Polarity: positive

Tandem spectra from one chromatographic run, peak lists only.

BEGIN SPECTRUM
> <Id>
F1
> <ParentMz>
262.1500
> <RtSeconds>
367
mz | int
--- | ---
85.042 | 4.5
118.076 | 6.2
128.064 | 5.2
129.074 | 6.7
132.060 | 5.7
133.913 | 11.0
147.069 | 4.3
147.085 | 7.9
172.078 | 8.7
173.087 | 4.5
186.093 | 21.1
187.103 | 18.7
202.126 | 10.4
203.121 | 6.4
203.135 | 17.7
205.069 | 5.7
206.218 | 7.5
214.028 | 6.9
232.092 | 10.7
246.119 | 100.0
247.125 | 46.3
262.148 | 29.3
END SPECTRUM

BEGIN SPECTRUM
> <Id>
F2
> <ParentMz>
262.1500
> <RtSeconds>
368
mz | int
--- | ---
91.056 | 22.1
91.071 | 7.1
120.085 | 7.4
132.063 | 7.1
133.088 | 16.0
133.916 | 10.2
135.123 | 5.8
145.073 | 5.6
147.118 | 6.6
148.928 | 5.8
150.071 | 6.3
160.109 | 6.3
160.121 | 6.9
161.097 | 6.6
186.097 | 6.2
186.101 | 13.4
186.112 | 9.1
187.105 | 21.3
206.081 | 5.8
232.100 | 5.6
232.115 | 8.1
246.114 | 100.0
END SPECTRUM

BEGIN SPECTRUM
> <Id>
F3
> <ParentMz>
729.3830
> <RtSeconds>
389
mz | int
--- | ---
222.245 | 5.3
255.093 | 9.1
273.102 | 9.1
274.103 | 4.6
320.292 | 4.9
325.129 | 17.6
409.223 | 12.5
410.227 | 5.5
479.286 | 4.8
479.313 | 5.3
497.285 | 100.0
498.262 | 4.8
498.293 | 4.4
653.370 | 21.4
654.698 | 4.6
684.347 | 4.4
END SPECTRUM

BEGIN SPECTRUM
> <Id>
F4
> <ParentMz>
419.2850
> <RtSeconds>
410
mz | int
--- | ---
84.050 | 5.4
93.076 | 8.6
112.054 | 5.4
142.064 | 10.8
155.068 | 13.5
171.063 | 8.3
200.039 | 13.2
293.136 | 5.4
374.305 | 24.0
419.283 | 100.0
END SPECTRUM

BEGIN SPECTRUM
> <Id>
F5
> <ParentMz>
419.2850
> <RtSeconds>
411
mz | int
--- | ---
67.056 | 9.6
91.052 | 24.6
91.060 | 37.8
98.040 | 9.3
112.051 | 7.0
125.001 | 13.4
133.102 | 9.6
155.070 | 11.3
169.000 | 5.5
169.115 | 5.1
184.956 | 5.9
195.070 | 7.0
200.124 | 4.9
266.044 | 5.9
277.005 | 6.4
277.191 | 5.1
294.147 | 5.9
335.182 | 4.9
338.116 | 10.6
372.282 | 6.8
417.006 | 5.7
419.284 | 100.0
END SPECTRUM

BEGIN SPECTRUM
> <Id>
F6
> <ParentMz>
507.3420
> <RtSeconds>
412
mz | int
--- | ---
83.013 | 1.7
98.038 | 3.9
103.127 | 6.5
110.041 | 2.2
121.106 | 2.9
142.064 | 12.1
155.074 | 5.0
171.069 | 4.8
243.115 | 1.5
289.148 | 1.8
363.175 | 2.6
381.189 | 19.4
421.228 | 4.0
425.813 | 1.4
435.261 | 1.4
468.039 | 1.6
507.337 | 100.0
END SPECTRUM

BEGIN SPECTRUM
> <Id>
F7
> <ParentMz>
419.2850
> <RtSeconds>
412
mz | int
--- | ---
91.058 | 100.0
91.093 | 13.3
92.063 | 6.5
98.037 | 6.5
121.011 | 5.8
167.093 | 5.2
184.954 | 18.2
211.950 | 5.8
256.031 | 18.4
293.147 | 6.7
402.003 | 5.0
419.282 | 88.9
END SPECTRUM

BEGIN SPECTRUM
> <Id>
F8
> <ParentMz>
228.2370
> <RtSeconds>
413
mz | int
--- | ---
102.091 | 5.3
102.099 | 19.2
116.112 | 8.0
117.124 | 9.9
122.093 | 3.8
130.132 | 3.7
134.028 | 4.5
142.952 | 4.3
158.040 | 3.5
228.237 | 100.0
END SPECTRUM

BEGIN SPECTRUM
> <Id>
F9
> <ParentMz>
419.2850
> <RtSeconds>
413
mz | int
--- | ---
91.058 | 100.0
92.061 | 5.1
121.018 | 4.8
171.070 | 4.9
181.108 | 4.2
184.953 | 6.3
193.100 | 6.5
211.970 | 4.4
256.027 | 6.4
277.012 | 4.4
419.285 | 51.3
END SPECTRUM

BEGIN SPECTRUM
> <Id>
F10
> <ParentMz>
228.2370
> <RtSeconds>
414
mz | int
--- | ---
67.056 | 5.0
70.067 | 4.6
71.086 | 6.3
72.048 | 27.1
72.082 | 5.0
77.042 | 4.1
79.061 | 4.8
81.078 | 10.1
84.081 | 4.1
85.072 | 5.0
91.063 | 4.6
100.082 | 16.6
102.096 | 12.9
104.103 | 6.0
116.110 | 19.6
130.130 | 9.3
135.101 | 11.5
148.905 | 12.7
158.157 | 4.8
182.060 | 6.2
207.901 | 7.6
228.238 | 100.0
END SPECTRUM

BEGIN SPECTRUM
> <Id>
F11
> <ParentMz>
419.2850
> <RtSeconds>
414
mz | int
--- | ---
91.058 | 100.0
121.015 | 5.7
184.952 | 10.9
256.019 | 5.7
333.178 | 4.9
419.283 | 57.3
END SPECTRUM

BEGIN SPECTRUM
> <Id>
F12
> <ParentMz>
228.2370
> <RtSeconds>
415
mz | int
--- | ---
100.079 | 11.1
109.104 | 5.4
116.104 | 6.6
116.116 | 6.8
128.113 | 6.6
130.126 | 6.1
132.903 | 6.4
141.937 | 5.4
142.124 | 6.8
190.103 | 7.8
210.958 | 6.1
228.238 | 100.0
END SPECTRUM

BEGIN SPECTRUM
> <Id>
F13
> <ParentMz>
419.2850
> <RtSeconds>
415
mz | int
--- | ---
91.057 | 100.0
92.062 | 8.5
184.953 | 16.4
333.168 | 5.5
419.283 | 68.4
END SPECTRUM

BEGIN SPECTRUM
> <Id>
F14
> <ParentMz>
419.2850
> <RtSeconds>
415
mz | int
--- | ---
91.058 | 100.0
92.069 | 4.8
121.014 | 8.2
184.951 | 14.7
256.023 | 5.2
293.138 | 5.2
419.287 | 70.5
END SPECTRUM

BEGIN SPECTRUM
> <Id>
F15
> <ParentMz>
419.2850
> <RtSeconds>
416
mz | int
--- | ---
121.017 | 2.3
142.065 | 1.0
147.947 | 1.1
172.076 | 2.4
181.100 | 1.3
184.952 | 16.7
193.093 | 1.0
204.973 | 0.7
206.098 | 1.4
256.017 | 4.5
260.039 | 0.7
277.016 | 1.5
293.142 | 3.9
333.178 | 4.7
334.180 | 1.0
347.195 | 1.0
348.806 | 0.7
374.304 | 1.0
380.054 | 1.0
383.290 | 0.9
411.284 | 1.1
419.283 | 100.0
END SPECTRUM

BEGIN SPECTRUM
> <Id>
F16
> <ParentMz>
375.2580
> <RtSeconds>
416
mz | int
--- | ---
79.061 | 5.0
82.990 | 5.2
98.040 | 7.1
111.047 | 5.6
119.093 | 8.2
127.041 | 11.0
149.038 | 7.8
229.040 | 11.0
261.128 | 6.3
273.172 | 6.5
289.147 | 7.1
375.257 | 100.0
END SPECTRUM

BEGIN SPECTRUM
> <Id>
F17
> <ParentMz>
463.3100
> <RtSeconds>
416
mz | int
--- | ---
53.008 | 1.0
83.012 | 1.4
111.043 | 10.0
112.058 | 1.9
116.045 | 1.1
127.039 | 5.2
156.077 | 9.6
166.092 | 3.5
171.094 | 1.0
186.091 | 3.0
187.089 | 1.2
215.099 | 3.1
217.895 | 3.3
251.198 | 1.3
268.226 | 1.3
337.172 | 7.3
347.826 | 6.1
374.301 | 1.3
377.204 | 4.4
389.205 | 1.4
391.213 | 1.7
463.311 | 100.0
END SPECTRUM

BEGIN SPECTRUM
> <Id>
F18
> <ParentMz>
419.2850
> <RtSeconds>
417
mz | int
--- | ---
91.058 | 50.1
92.064 | 2.3
142.067 | 2.2
184.954 | 7.7
202.967 | 2.1
256.023 | 2.1
258.024 | 2.1
293.142 | 9.9
419.285 | 100.0
END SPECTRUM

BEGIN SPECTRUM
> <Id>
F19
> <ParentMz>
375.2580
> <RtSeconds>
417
mz | int
--- | ---
127.042 | 12.5
275.115 | 6.7
318.866 | 6.0
329.210 | 5.3
331.914 | 5.1
347.102 | 4.9
375.259 | 100.0
END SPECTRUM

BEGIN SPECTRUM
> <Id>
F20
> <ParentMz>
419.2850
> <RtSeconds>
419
mz | int
--- | ---
83.011 | 1.1
91.058 | 10.7
92.063 | 1.2
98.036 | 3.8
109.105 | 0.7
112.046 | 0.7
113.050 | 0.7
142.069 | 2.7
143.074 | 1.0
155.072 | 1.2
171.068 | 2.9
186.957 | 1.7
202.963 | 2.3
256.028 | 1.0
293.142 | 11.7
295.159 | 1.3
314.845 | 0.7
323.150 | 0.8
333.177 | 2.0
376.335 | 1.4
378.420 | 0.8
419.284 | 100.0
END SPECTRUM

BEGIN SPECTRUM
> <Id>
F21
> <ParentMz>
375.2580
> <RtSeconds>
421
mz | int
--- | ---
139.085 | 1.0
144.042 | 1.1
157.064 | 3.0
160.047 | 1.2
162.148 | 1.1
171.082 | 2.4
225.177 | 1.3
246.279 | 1.3
247.129 | 1.1
249.116 | 20.4
266.105 | 1.7
278.117 | 1.2
278.849 | 1.0
289.144 | 3.7
304.176 | 3.3
329.067 | 1.0
375.257 | 100.0
END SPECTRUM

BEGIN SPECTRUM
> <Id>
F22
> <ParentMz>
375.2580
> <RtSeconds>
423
mz | int
--- | ---
127.041 | 3.1
147.123 | 2.0
157.067 | 2.4
159.053 | 2.1
162.139 | 10.5
218.976 | 1.8
226.257 | 2.7
249.111 | 8.4
250.116 | 2.5
256.092 | 1.8
317.236 | 2.9
338.861 | 2.2
346.335 | 2.1
375.255 | 100.0
END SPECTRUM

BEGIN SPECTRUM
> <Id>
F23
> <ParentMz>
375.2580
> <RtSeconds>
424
mz | int
--- | ---
79.006 | 5.3
96.051 | 6.0
157.070 | 6.2
179.159 | 4.9
249.122 | 10.6
269.106 | 21.0
302.205 | 5.8
305.868 | 8.0
338.862 | 5.1
375.255 | 100.0
END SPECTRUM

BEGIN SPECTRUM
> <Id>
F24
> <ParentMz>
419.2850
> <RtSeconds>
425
mz | int
--- | ---
91.059 | 4.0
125.003 | 3.9
142.067 | 9.1
169.081 | 5.4
177.929 | 4.0
278.221 | 5.4
293.149 | 8.1
362.223 | 5.3
372.300 | 13.2
375.310 | 4.6
394.368 | 6.7
419.291 | 100.0
END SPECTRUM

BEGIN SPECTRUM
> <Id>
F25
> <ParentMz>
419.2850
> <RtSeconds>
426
mz | int
--- | ---
83.015 | 4.5
91.058 | 5.5
98.031 | 11.1
112.054 | 4.9
155.077 | 5.1
165.203 | 4.7
210.145 | 5.3
293.136 | 5.9
374.303 | 25.1
419.289 | 100.0
END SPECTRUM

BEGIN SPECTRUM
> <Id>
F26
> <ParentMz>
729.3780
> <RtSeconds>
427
mz | int
--- | ---
127.040 | 6.5
167.034 | 12.1
233.106 | 4.7
255.092 | 18.9
256.093 | 14.6
261.116 | 4.3
265.191 | 4.9
273.106 | 14.9
303.160 | 4.6
409.229 | 48.5
410.231 | 6.4
417.980 | 13.9
497.290 | 57.7
498.274 | 27.5
498.297 | 11.2
498.748 | 8.0
557.226 | 11.4
641.385 | 5.9
654.736 | 6.5
657.707 | 4.4
712.393 | 7.2
729.376 | 100.0
END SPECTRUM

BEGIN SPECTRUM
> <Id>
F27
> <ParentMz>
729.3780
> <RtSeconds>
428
mz | int
--- | ---
109.034 | 6.4
167.036 | 5.7
168.071 | 14.0
255.091 | 20.3
273.107 | 33.5
304.274 | 5.8
358.050 | 7.0
391.203 | 9.0
409.222 | 24.6
409.241 | 13.4
409.249 | 8.1
410.339 | 11.3
451.272 | 11.5
459.279 | 7.0
497.280 | 100.0
498.286 | 15.8
553.277 | 10.3
557.242 | 18.7
643.325 | 14.0
644.317 | 6.4
654.733 | 11.1
729.380 | 99.9
END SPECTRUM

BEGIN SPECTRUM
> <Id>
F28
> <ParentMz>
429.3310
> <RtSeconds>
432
mz | int
--- | ---
91.062 | 2.9
95.090 | 3.0
120.980 | 2.7
138.992 | 13.4
150.145 | 3.2
159.012 | 2.9
210.110 | 4.6
264.269 | 2.7
330.833 | 3.4
331.822 | 11.5
347.824 | 6.0
349.139 | 3.7
349.821 | 3.2
391.292 | 2.9
429.328 | 100.0
END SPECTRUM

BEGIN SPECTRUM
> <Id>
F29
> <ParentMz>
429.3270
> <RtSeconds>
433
mz | int
--- | ---
98.995 | 2.8
138.985 | 3.0
219.182 | 2.6
258.898 | 5.8
270.226 | 2.8
330.815 | 12.3
347.839 | 2.5
348.841 | 2.7
349.835 | 3.2
429.329 | 100.0
END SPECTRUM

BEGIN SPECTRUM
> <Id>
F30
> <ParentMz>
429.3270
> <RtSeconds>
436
mz | int
--- | ---
81.076 | 3.9
135.092 | 3.4
153.132 | 4.7
156.095 | 4.3
171.168 | 11.0
187.917 | 3.3
204.934 | 4.3
212.161 | 3.0
271.295 | 4.5
287.857 | 4.7
347.832 | 4.5
347.851 | 3.4
348.819 | 3.4
353.319 | 3.1
429.325 | 100.0
END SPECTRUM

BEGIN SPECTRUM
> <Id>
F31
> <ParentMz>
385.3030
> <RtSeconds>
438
mz | int
--- | ---
83.083 | 5.9
87.102 | 14.0
131.089 | 5.2
143.090 | 18.2
147.115 | 5.2
159.124 | 5.4
173.139 | 31.6
185.139 | 11.8
260.902 | 6.4
269.840 | 5.4
273.077 | 6.1
284.838 | 10.2
287.854 | 5.2
358.198 | 6.6
385.298 | 100.0
END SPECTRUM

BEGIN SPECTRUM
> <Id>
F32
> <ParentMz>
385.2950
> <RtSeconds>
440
mz | int
--- | ---
79.058 | 23.2
87.106 | 46.3
89.050 | 25.3
111.084 | 23.2
117.069 | 30.5
129.072 | 25.3
131.087 | 55.8
132.097 | 25.3
158.881 | 26.3
167.075 | 100.0
173.133 | 50.5
184.080 | 28.4
185.132 | 24.2
285.862 | 29.5
305.865 | 23.2
END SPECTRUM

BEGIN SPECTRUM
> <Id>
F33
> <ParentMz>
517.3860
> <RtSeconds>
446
mz | int
--- | ---
111.046 | 19.6
133.102 | 21.4
135.126 | 19.6
229.136 | 23.2
251.051 | 21.4
265.102 | 23.2
299.995 | 22.3
370.272 | 23.2
388.310 | 23.2
434.170 | 33.9
457.798 | 100.0
457.832 | 24.1
458.795 | 30.3
459.793 | 37.5
476.884 | 25.0
477.799 | 22.3
514.411 | 26.8
END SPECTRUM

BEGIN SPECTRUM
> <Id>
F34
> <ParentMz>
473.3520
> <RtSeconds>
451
mz | int
--- | ---
98.984 | 2.7
107.085 | 2.4
175.073 | 4.4
177.102 | 2.3
250.192 | 2.3
251.056 | 2.4
335.809 | 2.8
337.009 | 3.8
343.150 | 2.7
370.149 | 3.1
396.839 | 6.1
473.350 | 100.0
END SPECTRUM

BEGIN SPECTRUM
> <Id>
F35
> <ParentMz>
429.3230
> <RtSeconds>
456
mz | int
--- | ---
84.050 | 7.3
105.078 | 5.8
124.052 | 5.5
148.033 | 9.1
191.024 | 5.8
197.064 | 5.5
318.076 | 6.5
347.810 | 7.3
348.811 | 6.0
348.841 | 5.8
429.327 | 100.0
END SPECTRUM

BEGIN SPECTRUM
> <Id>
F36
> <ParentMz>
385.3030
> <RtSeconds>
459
mz | int
--- | ---
86.096 | 8.3
86.104 | 8.3
91.059 | 11.9
93.077 | 8.3
95.087 | 10.1
109.069 | 7.9
207.171 | 9.4
217.127 | 12.6
219.104 | 14.8
236.250 | 7.9
287.851 | 22.4
288.855 | 8.3
325.333 | 18.8
383.451 | 14.1
385.299 | 100.0
END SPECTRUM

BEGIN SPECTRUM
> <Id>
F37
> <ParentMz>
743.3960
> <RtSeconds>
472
mz | int
--- | ---
85.066 | 3.3
97.035 | 5.8
99.045 | 2.0
231.126 | 4.2
247.129 | 8.7
262.184 | 2.1
269.107 | 12.9
287.109 | 3.4
325.130 | 3.2
326.133 | 6.7
352.914 | 6.9
403.257 | 3.9
409.193 | 6.4
409.233 | 24.2
413.148 | 3.4
489.903 | 2.2
497.277 | 44.9
498.273 | 12.1
571.244 | 2.9
653.360 | 4.9
655.358 | 7.9
743.398 | 100.0
END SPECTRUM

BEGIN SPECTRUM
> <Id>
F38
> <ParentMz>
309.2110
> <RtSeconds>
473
mz | int
--- | ---
73.068 | 4.3
113.050 | 5.3
141.075 | 5.1
174.980 | 4.5
190.087 | 6.5
192.875 | 9.6
198.941 | 4.3
209.881 | 100.0
209.912 | 8.3
210.881 | 14.1
210.899 | 5.3
211.872 | 7.1
216.938 | 5.7
221.152 | 5.3
227.888 | 19.8
228.889 | 5.5
228.900 | 4.5
264.915 | 4.5
END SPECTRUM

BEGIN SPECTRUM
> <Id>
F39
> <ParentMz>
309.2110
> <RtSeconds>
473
mz | int
--- | ---
107.091 | 4.4
121.112 | 5.4
192.874 | 4.1
204.062 | 4.4
209.881 | 100.0
227.892 | 77.5
228.885 | 11.4
250.906 | 13.0
251.108 | 4.4
END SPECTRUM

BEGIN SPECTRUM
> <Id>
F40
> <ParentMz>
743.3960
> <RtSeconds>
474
mz | int
--- | ---
97.030 | 5.7
98.035 | 2.4
109.105 | 2.2
110.036 | 2.5
181.092 | 11.6
184.076 | 2.4
229.119 | 2.4
235.067 | 2.7
269.115 | 2.2
326.981 | 3.0
364.237 | 5.6
376.817 | 2.8
387.242 | 5.8
391.207 | 3.5
409.228 | 14.0
446.122 | 3.1
486.227 | 3.6
497.284 | 43.3
498.287 | 13.6
499.294 | 11.7
725.426 | 3.5
743.397 | 100.0
END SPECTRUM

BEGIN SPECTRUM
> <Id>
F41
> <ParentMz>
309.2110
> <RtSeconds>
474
mz | int
--- | ---
157.927 | 8.1
198.936 | 4.0
209.877 | 100.0
209.959 | 14.4
210.870 | 7.0
211.872 | 11.9
211.891 | 9.0
227.882 | 8.5
227.901 | 7.5
228.883 | 10.6
250.903 | 6.6
251.901 | 5.1
END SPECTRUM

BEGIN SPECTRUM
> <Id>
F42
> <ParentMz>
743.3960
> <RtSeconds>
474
mz | int
--- | ---
85.068 | 4.3
95.085 | 4.3
137.141 | 5.7
155.153 | 10.4
168.038 | 8.0
181.094 | 10.9
210.176 | 4.0
269.105 | 14.1
389.794 | 4.8
409.228 | 16.8
485.221 | 11.6
497.281 | 100.0
498.275 | 21.3
499.352 | 5.1
512.295 | 8.6
571.250 | 18.7
655.327 | 4.5
656.316 | 5.2
657.342 | 4.5
665.622 | 7.0
743.404 | 43.8
END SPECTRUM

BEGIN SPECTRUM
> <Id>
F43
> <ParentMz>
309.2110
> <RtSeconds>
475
mz | int
--- | ---
192.874 | 5.8
206.210 | 12.4
209.879 | 100.0
210.881 | 56.8
210.979 | 15.8
211.878 | 6.1
212.241 | 5.3
225.891 | 5.6
227.890 | 45.1
228.890 | 12.1
245.901 | 9.0
248.156 | 6.6
END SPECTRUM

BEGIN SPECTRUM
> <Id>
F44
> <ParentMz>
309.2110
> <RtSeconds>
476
mz | int
--- | ---
83.092 | 5.0
144.100 | 5.0
148.092 | 8.4
163.111 | 4.1
192.876 | 5.0
194.872 | 4.5
201.880 | 6.3
209.876 | 100.0
211.878 | 22.5
227.891 | 42.7
227.906 | 10.5
238.144 | 4.1
249.165 | 4.1
250.902 | 4.8
250.975 | 4.6
END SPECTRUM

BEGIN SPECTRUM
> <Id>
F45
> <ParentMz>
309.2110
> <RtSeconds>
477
mz | int
--- | ---
209.879 | 100.0
210.878 | 13.2
211.876 | 6.2
227.886 | 31.0
250.906 | 10.4
END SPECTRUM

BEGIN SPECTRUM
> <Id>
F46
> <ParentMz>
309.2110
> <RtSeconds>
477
mz | int
--- | ---
99.063 | 4.5
132.056 | 4.7
144.997 | 4.8
161.104 | 4.3
192.885 | 5.0
207.889 | 5.4
209.878 | 100.0
210.879 | 18.0
211.878 | 12.3
223.096 | 4.7
227.102 | 4.2
227.893 | 24.1
228.890 | 8.4
229.212 | 4.3
236.937 | 4.2
250.919 | 13.8
END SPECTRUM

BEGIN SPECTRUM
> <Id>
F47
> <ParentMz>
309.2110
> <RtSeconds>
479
mz | int
--- | ---
66.040 | 4.4
82.071 | 4.0
109.071 | 4.6
135.120 | 4.7
209.880 | 100.0
210.877 | 22.4
216.014 | 4.4
227.888 | 28.2
229.888 | 4.6
246.898 | 5.2
250.900 | 22.4
253.954 | 5.2
276.905 | 4.0
END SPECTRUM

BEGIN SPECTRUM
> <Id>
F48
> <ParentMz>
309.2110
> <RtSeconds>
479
mz | int
--- | ---
69.071 | 5.2
77.043 | 6.7
95.085 | 5.5
110.038 | 5.2
118.081 | 5.7
138.956 | 8.6
192.876 | 6.0
192.888 | 6.7
198.938 | 8.6
208.882 | 10.9
209.879 | 100.0
210.882 | 18.8
210.933 | 6.4
211.881 | 19.5
227.895 | 23.9
228.897 | 5.2
245.906 | 5.5
247.025 | 5.2
250.907 | 37.6
268.923 | 9.5
END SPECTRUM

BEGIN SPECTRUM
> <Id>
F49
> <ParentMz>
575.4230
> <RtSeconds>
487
mz | int
--- | ---
110.076 | 0.8
190.092 | 0.9
191.095 | 1.1
296.325 | 1.2
329.986 | 1.8
362.200 | 0.7
393.212 | 1.8
472.162 | 0.7
474.824 | 2.4
482.663 | 0.9
533.365 | 0.9
571.202 | 0.7
575.422 | 100.0
END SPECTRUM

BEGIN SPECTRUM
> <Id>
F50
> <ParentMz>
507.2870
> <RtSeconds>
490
mz | int
--- | ---
133.107 | 10.4
246.057 | 4.2
250.191 | 5.3
275.022 | 3.6
276.893 | 2.9
278.974 | 4.2
328.266 | 2.9
359.195 | 4.4
391.781 | 3.1
426.803 | 7.6
478.248 | 2.9
507.286 | 100.0
END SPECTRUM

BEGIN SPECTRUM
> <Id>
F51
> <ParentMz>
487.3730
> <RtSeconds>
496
mz | int
--- | ---
105.074 | 3.8
171.114 | 1.5
191.186 | 1.7
261.127 | 16.0
261.171 | 1.6
281.008 | 1.5
284.971 | 1.7
305.105 | 2.1
305.161 | 3.3
305.184 | 1.5
306.172 | 1.5
311.081 | 1.4
429.063 | 1.7
432.203 | 1.5
487.367 | 100.0
END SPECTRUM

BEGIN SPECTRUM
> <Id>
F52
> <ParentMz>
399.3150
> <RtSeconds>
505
mz | int
--- | ---
86.103 | 31.2
108.920 | 6.0
110.066 | 5.3
111.060 | 5.3
116.058 | 5.1
167.080 | 5.3
184.076 | 5.1
284.050 | 6.2
295.198 | 14.0
296.298 | 5.3
355.246 | 5.1
399.314 | 100.0
END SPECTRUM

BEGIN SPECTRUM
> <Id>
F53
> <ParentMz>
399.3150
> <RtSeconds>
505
mz | int
--- | ---
101.068 | 10.0
116.051 | 6.1
121.096 | 5.5
149.031 | 4.5
184.085 | 10.6
185.078 | 6.9
211.074 | 4.5
217.119 | 4.3
218.125 | 5.3
262.137 | 4.3
272.896 | 5.3
296.306 | 5.1
318.881 | 4.7
355.295 | 4.5
387.167 | 5.3
399.318 | 100.0
END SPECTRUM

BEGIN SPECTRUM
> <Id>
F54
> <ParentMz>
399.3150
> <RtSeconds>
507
mz | int
--- | ---
82.069 | 16.1
94.076 | 4.3
95.053 | 4.7
96.093 | 4.9
116.053 | 10.1
121.069 | 8.0
125.005 | 4.3
197.050 | 4.2
245.947 | 4.3
265.289 | 8.9
281.839 | 32.0
399.318 | 100.0
END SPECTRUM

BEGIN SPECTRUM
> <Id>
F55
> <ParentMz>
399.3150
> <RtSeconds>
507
mz | int
--- | ---
80.054 | 14.1
83.093 | 4.4
86.098 | 6.4
98.992 | 3.8
125.016 | 4.1
167.047 | 3.9
186.149 | 4.8
213.061 | 3.6
257.116 | 5.6
308.267 | 7.1
399.315 | 100.0
END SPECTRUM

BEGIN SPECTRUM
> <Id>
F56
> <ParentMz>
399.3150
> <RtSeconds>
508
mz | int
--- | ---
63.088 | 4.1
81.077 | 3.6
83.084 | 4.3
98.096 | 3.8
131.089 | 4.4
139.078 | 4.1
151.154 | 3.5
164.876 | 3.6
220.136 | 7.4
264.258 | 7.6
264.272 | 3.6
278.859 | 4.7
296.305 | 3.8
299.850 | 5.3
380.371 | 3.3
399.315 | 100.0
END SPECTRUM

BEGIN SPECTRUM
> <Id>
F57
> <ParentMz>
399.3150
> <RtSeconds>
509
mz | int
--- | ---
71.081 | 4.3
83.088 | 4.0
105.074 | 21.9
133.107 | 3.4
184.079 | 4.1
217.119 | 3.5
240.056 | 3.5
258.215 | 3.2
276.160 | 7.0
285.094 | 3.7
302.030 | 3.5
317.290 | 7.0
399.314 | 100.0
END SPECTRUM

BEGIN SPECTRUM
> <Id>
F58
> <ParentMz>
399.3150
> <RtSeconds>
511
mz | int
--- | ---
79.054 | 4.6
81.072 | 3.7
86.101 | 5.1
105.035 | 4.7
109.106 | 4.1
130.060 | 12.5
132.993 | 4.1
133.027 | 4.9
149.023 | 4.4
186.077 | 3.7
207.040 | 3.9
226.217 | 4.4
261.015 | 3.7
264.276 | 16.7
264.332 | 9.6
326.988 | 6.9
399.313 | 100.0
END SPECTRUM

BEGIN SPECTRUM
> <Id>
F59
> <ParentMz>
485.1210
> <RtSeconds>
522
mz | int
--- | ---
105.977 | 5.9
121.109 | 5.0
127.041 | 4.8
132.050 | 10.5
152.066 | 5.0
164.152 | 5.9
164.194 | 11.4
167.954 | 4.8
199.097 | 4.8
210.039 | 5.5
219.179 | 5.0
227.960 | 23.6
300.117 | 5.0
401.187 | 4.8
443.324 | 5.0
452.022 | 8.1
485.123 | 100.0
END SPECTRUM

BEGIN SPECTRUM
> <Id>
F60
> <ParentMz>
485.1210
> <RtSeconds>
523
mz | int
--- | ---
196.001 | 2.4
206.111 | 2.0
219.182 | 14.9
228.278 | 2.2
267.004 | 2.6
281.101 | 5.1
283.084 | 1.9
295.114 | 2.4
338.338 | 2.0
350.045 | 1.9
378.336 | 1.9
381.198 | 3.2
485.119 | 100.0
END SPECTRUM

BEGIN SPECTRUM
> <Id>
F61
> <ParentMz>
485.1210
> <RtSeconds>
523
mz | int
--- | ---
132.053 | 2.3
133.107 | 2.2
142.054 | 3.9
142.082 | 2.4
168.991 | 3.9
185.107 | 2.1
203.144 | 2.0
219.184 | 7.9
255.056 | 2.5
298.312 | 2.5
299.136 | 2.0
361.273 | 2.4
378.846 | 2.5
381.318 | 2.7
426.400 | 8.3
468.131 | 3.7
485.121 | 100.0
END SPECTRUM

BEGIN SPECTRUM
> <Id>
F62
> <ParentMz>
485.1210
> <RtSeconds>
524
mz | int
--- | ---
190.082 | 4.7
215.045 | 2.2
231.141 | 7.9
283.056 | 2.0
298.315 | 2.0
375.086 | 3.6
411.186 | 2.0
440.099 | 2.7
443.825 | 1.8
477.741 | 2.1
485.120 | 100.0
END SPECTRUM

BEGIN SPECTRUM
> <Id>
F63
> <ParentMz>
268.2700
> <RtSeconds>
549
mz | int
--- | ---
84.086 | 4.4
86.099 | 67.2
87.104 | 4.2
140.112 | 11.2
156.142 | 5.1
268.271 | 100.0
END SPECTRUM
